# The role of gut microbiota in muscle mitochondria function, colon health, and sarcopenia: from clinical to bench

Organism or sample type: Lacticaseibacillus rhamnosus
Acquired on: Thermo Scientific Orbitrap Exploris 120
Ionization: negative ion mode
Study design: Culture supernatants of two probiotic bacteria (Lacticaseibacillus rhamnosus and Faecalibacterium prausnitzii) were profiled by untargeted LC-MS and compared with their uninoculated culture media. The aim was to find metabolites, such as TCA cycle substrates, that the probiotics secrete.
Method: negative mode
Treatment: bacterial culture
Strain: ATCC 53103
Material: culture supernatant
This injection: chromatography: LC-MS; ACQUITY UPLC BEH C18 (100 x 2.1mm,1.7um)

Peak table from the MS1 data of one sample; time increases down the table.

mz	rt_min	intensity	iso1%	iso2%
339.1	0.52	8.7e4	-	-
210.1	0.53	1.1e6	-	-
393.2	0.53	1.6e5	-	-
650.4	0.53	1.2e5	-	-
208.1	0.54	1.4e6	-	-
252.1	0.54	4.9e5	-	-
173.1	0.54	3.3e5	-	-
256.2	0.54	1.8e5	-	-
193.1	0.55	1.5e6	-	-
263.1	0.55	1.5e6	-	-
213.1	0.55	8.5e5	-	-
106.0	0.55	4.6e5	-	-
96.0	0.55	3.3e5	-	-
249.1	0.55	2.9e5	-	-
738.4	0.55	1.3e5	-	-
155.1	0.56	1.5e6	-	-
292.1	0.56	1.4e6	-	-
219.0	0.56	1.1e6	-	-
341.3	0.56	5.5e5	24	-
137.0	0.56	5.3e5	-	-
172.1	0.56	3.3e5	-	-
322.1	0.56	2.5e5	-	-
377.2	0.56	2.5e5	-	-
761.4	0.56	2.2e5	-	-
717.4	0.56	2.1e5	-	-
825.5	0.56	1.4e5	-	-
953.5	0.56	1.1e5	-	-
910.5	0.56	1.0e5	-	-
197.0	0.57	1.5e6	-	-
86.0	0.57	1.4e6	-	-
241.1	0.57	1.2e6	-	-
291.1	0.57	1.2e6	-	-
176.1	0.57	1.1e6	-	-
475.3	0.57	1.0e6	-	-
229.0	0.57	7.7e5	-	-
323.1	0.57	6.7e5	-	-
396.1	0.57	6.0e5	-	-
527.3	0.57	4.6e5	-	-
302.1	0.57	3.7e5	-	-
279.2	0.57	3.4e5	-	-
425.2	0.57	3.3e5	-	-
342.1	0.57	1.4e5	-	-
350.1	0.57	1.3e5	-	-
159.0	0.58	1.4e6	-	-
204.1	0.58	1.2e6	-	-
357.1	0.58	1.1e6	-	-
348.1	0.58	7.9e5	-	-
160.1	0.58	7.3e5	-	-
298.1	0.58	4.0e5	-	-
303.1	0.58	3.3e5	-	-
352.1	0.58	3.0e5	-	-
376.1	0.58	2.8e5	-	-
334.1	0.58	1.8e5	-	-
356.1	0.58	1.7e5	-	-
347.1	0.58	8.8e4	-	-
150.1	0.59	1.5e6	-	-
99.0	0.59	1.2e6	-	-
154.0	0.59	1.0e6	-	-
469.2	0.59	9.7e5	15	-
319.2	0.59	5.0e5	-	-
395.2	0.59	4.1e5	-	-
461.3	0.59	3.2e5	-	-
321.0	0.59	3.2e5	-	-
458.2	0.59	3.0e5	-	-
108.0	0.59	2.4e5	-	-
333.0	0.59	1.6e5	-	-
97.0	0.60	9.3e5	-	-
296.1	0.60	6.7e5	-	-
75.0	0.60	6.3e5	-	-
265.1	0.60	2.7e5	-	-
198.1	0.61	1.5e6	-	-
273.1	0.61	1.1e6	-	-
278.1	0.61	1.0e6	-	-
397.2	0.61	5.5e5	-	-
289.1	0.61	3.8e5	-	-
496.3	0.61	2.9e5	-	-
320.1	0.61	2.8e5	-	-
337.2	0.61	2.2e5	-	-
513.3	0.63	1.5e6	30	-
246.1	0.63	4.4e5	-	-
306.1	0.63	4.1e5	-	-
206.0	0.63	3.9e5	-	-
392.2	0.64	1.4e6	-	-
151.0	0.64	1.3e6	-	-
473.3	0.64	1.1e6	-	-
497.3	0.64	5.2e5	-	-
305.1	0.64	4.7e5	-	-
301.3	0.64	4.0e5	-	-
540.3	0.65	8.9e5	-	-
248.1	0.65	8.5e5	-	-
453.1	0.65	6.0e5	-	-
335.1	0.65	4.7e5	-	-
312.1	0.65	3.2e5	-	-
387.1	0.66	1.1e6	-	-
584.3	0.66	9.9e5	-	-
438.2	0.66	9.6e5	-	-
304.1	0.66	5.9e5	-	-
145.1	0.66	5.8e5	-	-
441.2	0.66	4.6e5	-	-
413.1	0.67	1.2e6	-	-
369.1	0.67	1.1e6	-	-
479.3	0.67	9.0e5	-	-
501.3	0.67	7.1e5	-	-
287.1	0.67	6.2e5	-	-
541.3	0.67	5.5e5	-	-
382.2	0.67	4.4e5	-	-
103.1	0.68	9.6e5	-	-
385.1	0.68	9.0e5	-	-
287.2	0.68	8.5e5	-	-
471.1	0.68	5.2e5	-	-
373.1	0.69	1.4e6	34	-
628.3	0.69	1.1e6	-	-
383.1	0.69	3.0e5	-	-
263.1	0.70	9.4e5	-	-
120.1	0.70	6.6e5	-	-
345.1	0.70	5.0e5	-	-
278.1	0.71	1.4e6	-	-
339.1	0.71	8.0e5	35	-
588.3	0.71	6.4e5	-	-
537.2	0.72	8.7e5	-	-
217.0	0.72	7.0e5	-	-
672.3	0.74	1.4e6	-	-
839.4	0.74	1.2e6	52	-
264.1	0.74	1.0e6	-	-
355.1	0.74	7.0e5	-	-
629.3	0.74	5.6e5	-	-
150.1	0.74	4.5e5	-	-
883.5	0.74	4.3e5	59	-
136.0	0.75	9.8e5	-	-
370.1	0.76	6.4e5	-	-
160.1	0.76	3.1e5	-	-
177.0	0.77	1.5e6	-	-
301.1	0.77	1.0e6	19	-
761.4	0.77	7.1e5	-	-
348.2	0.77	5.7e5	-	-
632.4	0.77	5.4e5	-	-
393.1	0.77	3.3e5	-	-
412.2	0.77	3.3e5	-	-
716.4	0.78	1.4e6	-	-
314.2	0.78	1.2e6	-	-
323.1	0.78	8.6e5	-	-
359.1	0.78	7.8e5	-	-
336.1	0.78	6.8e5	-	-
193.1	0.79	2.3e5	-	-
673.4	0.80	9.0e5	-	-
222.1	0.80	3.1e5	-	-
308.1	0.80	2.3e5	-	-
262.1	0.80	2.2e5	-	-
254.1	0.81	1.3e6	-	-
172.1	0.81	7.4e5	-	-
279.1	0.81	4.7e5	-	-
151.1	0.81	4.5e5	-	-
220.1	0.81	3.9e5	-	-
633.4	0.81	3.0e5	-	-
382.2	0.81	2.7e5	-	-
266.1	0.81	1.4e5	-	-
214.1	0.82	1.1e6	-	-
717.4	0.82	9.7e5	37	-
231.1	0.82	9.5e5	-	-
127.1	0.82	8.5e5	-	-
269.1	0.82	8.2e5	-	-
245.0	0.82	8.1e5	-	-
282.1	0.82	7.0e5	-	-
163.0	0.82	5.1e5	-	-
152.0	0.82	4.3e5	-	-
128.1	0.82	3.9e5	-	-
108.0	0.82	2.4e5	-	-
329.1	0.82	2.3e5	-	-
333.1	0.82	2.1e5	-	-
138.0	0.82	2.0e5	-	-
178.1	0.82	1.6e5	-	-
396.2	0.82	1.4e5	-	-
229.1	0.83	8.3e5	-	-
721.4	0.83	7.4e5	-	-
307.1	0.83	5.3e5	-	-
780.4	0.83	5.0e5	-	-
753.4	0.83	4.1e5	-	-
329.2	0.83	2.1e5	-	-
351.2	0.85	1.1e6	19	-
760.4	0.85	9.0e5	-	-
676.4	0.85	5.8e5	-	-
447.2	0.85	4.1e5	-	-
720.4	0.85	3.6e5	-	-
232.0	0.85	2.7e5	-	-
395.2	0.86	9.0e5	-	-
503.3	0.86	7.7e5	40	-
294.1	0.86	6.9e5	-	-
315.1	0.86	3.3e5	-	-
387.1	0.87	1.2e6	19	-
270.1	0.87	6.7e5	-	-
311.1	0.87	5.8e5	-	-
225.1	0.87	5.6e5	-	-
813.4	0.87	2.9e5	-	-
465.2	0.87	2.2e5	-	-
737.4	0.88	1.2e6	36	-
224.1	0.88	9.9e5	-	-
336.1	0.88	7.0e5	-	-
406.2	0.88	3.1e5	-	-
170.1	0.88	2.9e5	-	-
371.2	0.88	2.4e5	-	-
135.0	0.89	8.3e5	-	-
289.1	0.89	3.1e5	-	-
897.5	0.89	2.2e5	-	-
334.2	0.90	8.0e5	-	-
288.1	0.90	1.5e5	-	-
804.4	0.91	5.7e5	-	-
154.0	0.91	4.1e5	-	-
858.4	0.91	2.9e5	-	-
797.4	0.91	2.3e5	-	-
331.1	0.91	1.4e5	-	-
360.1	0.91	1.0e5	-	-
230.1	0.92	1.3e6	-	-
221.1	0.92	1.1e6	-	-
459.2	0.92	8.7e5	-	-
227.1	0.92	8.2e5	-	-
765.4	0.92	7.1e5	37	-
824.4	0.92	5.8e5	-	-
199.1	0.92	5.0e5	-	-
181.1	0.92	2.1e5	-	-
362.1	0.92	2.0e5	-	-
419.1	0.92	2.0e5	-	-
481.2	0.92	1.5e5	-	-
809.4	0.93	8.4e5	35	-
171.0	0.93	6.6e5	-	-
136.0	0.93	4.1e5	-	-
868.4	0.93	2.9e5	-	-
316.1	0.93	1.1e5	-	-
857.4	0.95	8.5e5	-	-
174.0	0.95	5.6e5	-	-
368.1	0.95	4.6e5	-	-
381.2	0.95	3.1e5	-	-
784.4	0.95	1.9e5	-	-
945.5	0.95	1.6e5	-	-
357.1	0.95	1.4e5	-	-
213.0	0.96	1.2e6	-	-
196.1	0.96	1.1e6	-	-
329.2	0.96	1.0e6	26	-
337.1	0.96	8.7e5	20	-
290.1	0.96	8.5e5	-	-
80.0	0.96	7.6e5	-	-
901.4	0.96	7.2e5	41	-
242.5	0.96	7.0e5	-	-
108.0	0.96	4.8e5	-	-
178.0	0.96	4.5e5	-	-
817.4	0.96	3.8e5	-	-
206.1	0.96	3.6e5	-	-
853.5	0.96	2.7e5	-	-
938.5	0.96	1.9e5	-	-
359.1	0.96	1.9e5	-	-
280.1	0.96	1.9e5	-	-
543.2	0.96	1.8e5	-	-
104.0	0.96	1.7e5	-	-
356.1	0.96	1.5e5	-	-
278.1	0.96	1.3e5	-	-
266.1	0.96	1.1e5	-	-
262.1	0.96	1.1e5	-	-
645.3	0.96	9.1e4	-	-
781.4	0.97	7.5e5	45	-
300.0	0.97	3.5e5	-	-
369.1	0.97	3.3e5	-	-
150.1	0.97	3.1e5	-	-
433.2	0.97	9.9e4	-	-
445.2	0.98	1.9e5	-	-
247.1	0.98	1.5e5	-	-
865.5	0.99	1.5e6	41	14
209.1	0.99	4.0e5	-	-
937.5	0.99	3.7e5	-	-
164.1	0.99	3.4e5	-	-
498.3	0.99	2.7e5	-	-
259.2	0.99	2.3e5	-	-
764.4	0.99	2.3e5	-	-
336.1	1.00	6.7e5	-	-
190.1	1.00	6.6e5	-	-
343.1	1.00	4.9e5	-	-
265.1	1.01	7.2e5	-	-
84.0	1.01	5.6e5	-	-
255.2	1.01	4.9e5	-	-
848.5	1.01	4.0e5	-	-
363.1	1.01	2.7e5	-	-
100.0	1.01	1.4e5	-	-
255.1	1.02	1.4e6	-	-
140.0	1.02	8.0e5	-	-
156.0	1.02	5.9e5	-	-
361.1	1.02	1.2e5	-	-
324.1	1.02	1.0e5	-	-
173.1	1.03	1.4e6	-	-
345.1	1.03	1.4e6	14	-
157.1	1.03	1.3e6	-	-
237.1	1.03	9.9e5	-	-
99.0	1.03	7.0e5	-	-
311.1	1.03	5.2e5	-	-
308.1	1.03	1.6e5	-	-
122.1	1.03	1.4e5	-	-
808.5	1.03	1.3e5	-	-
414.2	1.03	8.8e4	-	-
244.1	1.04	1.2e6	-	-
322.1	1.04	9.3e5	-	-
409.1	1.04	6.1e5	-	-
315.1	1.04	4.6e5	-	-
373.2	1.04	4.1e5	-	-
314.1	1.04	3.8e5	-	-
223.1	1.04	3.7e5	-	-
389.2	1.04	3.3e5	-	-
527.3	1.04	2.0e5	-	-
423.1	1.04	1.9e5	-	-
486.1	1.04	1.9e5	-	-
176.1	1.04	1.6e5	-	-
228.1	1.06	1.3e6	-	-
438.2	1.06	1.3e6	28	-
227.1	1.06	7.4e5	-	-
462.2	1.06	6.9e5	21	-
825.5	1.06	3.9e5	43	24
416.1	1.06	3.0e5	-	-
312.1	1.06	2.0e5	-	-
912.5	1.06	1.8e5	-	-
342.1	1.06	1.6e5	-	-
911.5	1.06	1.5e5	-	-
313.1	1.06	1.2e5	-	-
248.0	1.06	1.1e5	-	-
236.1	1.07	1.3e6	-	-
354.1	1.07	8.2e5	-	-
124.0	1.07	7.3e5	-	-
351.2	1.07	7.1e5	-	-
203.1	1.07	5.2e5	-	-
75.0	1.07	4.0e5	-	-
454.2	1.07	3.7e5	-	-
90.0	1.07	3.0e5	-	-
348.1	1.07	2.5e5	37	-
428.1	1.07	2.2e5	-	-
431.1	1.07	2.0e5	-	-
508.2	1.07	1.9e5	-	-
458.2	1.07	1.7e5	-	-
362.1	1.07	1.3e5	-	-
106.0	1.07	1.0e5	-	-
828.4	1.07	9.9e4	-	-
507.2	1.07	9.9e4	-	-
382.1	1.08	4.8e5	-	-
366.1	1.08	3.6e5	-	-
145.0	1.08	3.5e5	-	-
344.1	1.08	3.4e5	-	-
407.1	1.08	1.7e5	-	-
404.1	1.08	1.3e5	-	-
1054.5	1.08	1.0e5	-	-
420.1	1.08	8.0e4	-	-
279.1	1.09	1.1e6	-	-
254.1	1.09	9.5e5	-	-
111.0	1.09	3.0e5	-	-
182.1	1.09	2.1e5	-	-
967.5	1.09	1.4e5	-	-
207.1	1.10	7.9e5	-	-
909.5	1.10	7.4e5	56	-
353.1	1.10	5.2e5	-	-
892.5	1.10	2.6e5	-	-
251.1	1.10	2.6e5	-	-
372.2	1.10	2.1e5	-	-
218.1	1.10	1.9e5	-	-
401.2	1.10	1.8e5	-	-
91.0	1.10	1.0e5	-	-
301.1	1.11	1.1e6	18	-
260.1	1.11	7.8e5	18	-
139.0	1.11	7.5e5	-	-
271.2	1.11	6.1e5	-	-
193.0	1.11	4.9e5	-	-
332.0	1.11	4.1e5	-	-
310.1	1.11	3.9e5	-	-
405.1	1.11	2.8e5	-	-
335.2	1.11	2.5e5	-	-
421.1	1.11	2.2e5	-	-
406.1	1.11	2.2e5	-	-
869.5	1.11	2.1e5	48	-
733.4	1.11	1.9e5	-	-
440.2	1.11	1.8e5	-	-
954.5	1.11	1.7e5	-	-
138.0	1.11	1.6e5	-	-
399.1	1.11	1.5e5	-	-
390.2	1.11	1.3e5	-	-
426.1	1.11	1.2e5	-	-
465.2	1.11	1.1e5	-	-
936.5	1.11	1.1e5	63	-
1020.5	1.11	1.1e5	-	-
475.2	1.11	9.3e4	-	-
778.4	1.11	7.4e4	-	-
183.0	1.12	9.5e5	-	-
167.1	1.12	6.8e5	-	-
433.2	1.12	6.6e5	36	-
402.1	1.12	4.3e5	18	-
74.0	1.12	1.1e5	-	-
427.2	1.12	9.2e4	-	-
287.1	1.13	1.3e6	-	-
320.0	1.13	1.2e6	-	-
451.1	1.13	2.1e5	-	-
81.0	1.13	7.2e4	-	-
339.1	1.14	4.6e5	-	-
374.1	1.14	3.0e5	-	-
380.1	1.14	1.2e5	-	-
457.1	1.14	1.2e5	-	-
957.5	1.14	1.1e5	-	-
464.1	1.14	7.4e4	-	-
350.1	1.15	5.9e5	-	-
392.1	1.15	3.2e5	-	-
